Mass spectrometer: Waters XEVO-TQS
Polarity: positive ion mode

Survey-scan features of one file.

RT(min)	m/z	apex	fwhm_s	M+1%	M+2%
0.19	457.727	3.0e7	9	-	-
0.19	334.692	2.7e7	31	-	-
0.29	408.693	2.9e7	18	-	-
0.29	409.461	2.8e7	14	-	-
0.42	832.562	2.8e7	9	-	-
0.51	694.628	2.9e7	9	-	-
0.51	535.821	2.8e7	24	-	-
0.51	831.538	2.6e7	6	-	-
0.53	832.498	3.0e7	23	-	-
0.55	536.077	3.0e7	51	-	-
0.57	833.010	2.8e7	26	-	-
0.59	240.202	3.1e7	11	-	-
0.61	686.435	2.9e7	34	-	-
0.61	535.757	2.8e7	14	-	-
0.69	760.235	3.0e7	54	-	-
0.72	832.690	2.9e7	31	-	-
0.72	716.134	2.8e7	22	-	-
0.80	409.461	2.8e7	7	-	-
0.84	536.013	3.2e7	6	-	-
0.91	734.312	2.9e7	7	-	-
0.93	832.562	3.1e7	40	-	-
0.95	240.330	2.7e7	10	-	-
0.95	833.010	2.7e7	21	-	-
0.97	408.693	2.9e7	23	-	-
0.97	536.141	2.9e7	21	-	-
0.97	535.885	2.9e7	48	-	-
0.97	833.074	2.7e7	8	-	-
0.99	712.486	2.9e7	18	-	-
0.99	832.946	2.9e7	23	-	-
1.03	694.692	2.7e7	6	-	-
1.05	535.821	2.9e7	13	-	-
1.05	334.692	2.8e7	14	-	-
1.07	832.306	2.7e7	7	-	-
1.09	832.370	2.8e7	10	-	-
1.12	737.257	2.7e7	11	-	-
1.18	832.690	2.7e7	16	-	-
1.18	612.313	2.7e7	7	-	-
1.20	409.461	2.9e7	10	-	-
1.28	334.692	2.8e7	8	-	-
1.28	240.202	2.7e7	19	-	-
1.29	362.666	2.7e7	7	-	-
1.33	240.330	2.9e7	13	-	-
1.33	240.138	2.6e7	17	-	-
1.35	832.178	2.9e7	14	-	-
1.37	831.602	3.2e7	13	-	-
1.37	832.882	2.8e7	15	-	-
1.37	832.562	2.7e7	7	-	-
1.39	535.821	3.1e7	6	-	-
1.39	535.949	2.9e7	10	-	-
1.39	831.666	2.8e7	10	-	-
1.39	536.077	2.7e7	8	-	-
1.39	612.313	2.7e7	11	-	-
1.39	832.370	2.6e7	6	-	-
1.41	759.339	3.1e7	13	-	-
1.41	535.885	3.0e7	8	-	-
1.41	832.946	2.8e7	9	-	-
1.43	715.878	3.1e7	8	-	-
1.43	833.010	3.0e7	9	-	-
1.43	716.006	2.9e7	7	-	-
1.43	832.754	2.7e7	10	-	-
1.43	833.970	2.6e7	7	-	-
1.43	832.242	2.5e7	10	-	-
1.45	715.814	3.4e7	9	-	-
1.45	715.942	2.9e7	8	-	-
1.50	734.248	3.5e7	9	-	-
1.54	457.727	5.5e7	23	-	-
1.54	459.775	4.9e7	6	-	-
1.54	487.685	4.6e7	21	-	-
1.54	515.850	3.6e7	26	-	-
1.54	487.749	3.4e7	6	-	-
1.56	485.764	3.7e7	5	-	-
1.58	388.272	3.8e7	6	-	-
1.58	388.144	3.7e7	8	-	-
1.58	388.016	3.7e7	6	-	-
1.58	388.336	3.7e7	9	-	-
1.58	387.952	3.6e7	6	-	-
1.58	388.080	3.6e7	6	-	-
1.58	388.400	3.6e7	5	-	-
1.58	326.433	3.4e7	11	-	-
1.58	388.208	3.3e7	9	-	-
1.58	388.528	3.2e7	5	-	-
1.58	388.464	3.1e7	5	-	-
1.58	387.888	2.6e7	5	-	-
1.60	240.330	5.2e7	10	-	-
1.60	362.666	4.9e7	10	-	-
1.60	240.138	4.7e7	13	-	-
1.60	240.010	4.6e7	14	-	-
1.60	240.202	4.6e7	15	-	-
1.60	240.394	4.4e7	11	-	-
1.60	240.266	4.4e7	27	-	-
1.60	239.882	4.4e7	10	-	-
1.60	240.074	4.3e7	18	-	-
1.60	240.458	4.2e7	8	-	-
1.60	239.946	4.1e7	11	-	-
1.60	240.522	3.6e7	5	-	-
1.60	239.818	3.4e7	11	-	-
1.60	362.730	2.9e7	6	-	-
1.60	239.754	2.8e7	6	-	-
1.60	326.177	2.6e7	5	-	-
1.60	334.756	2.6e7	6	-	-
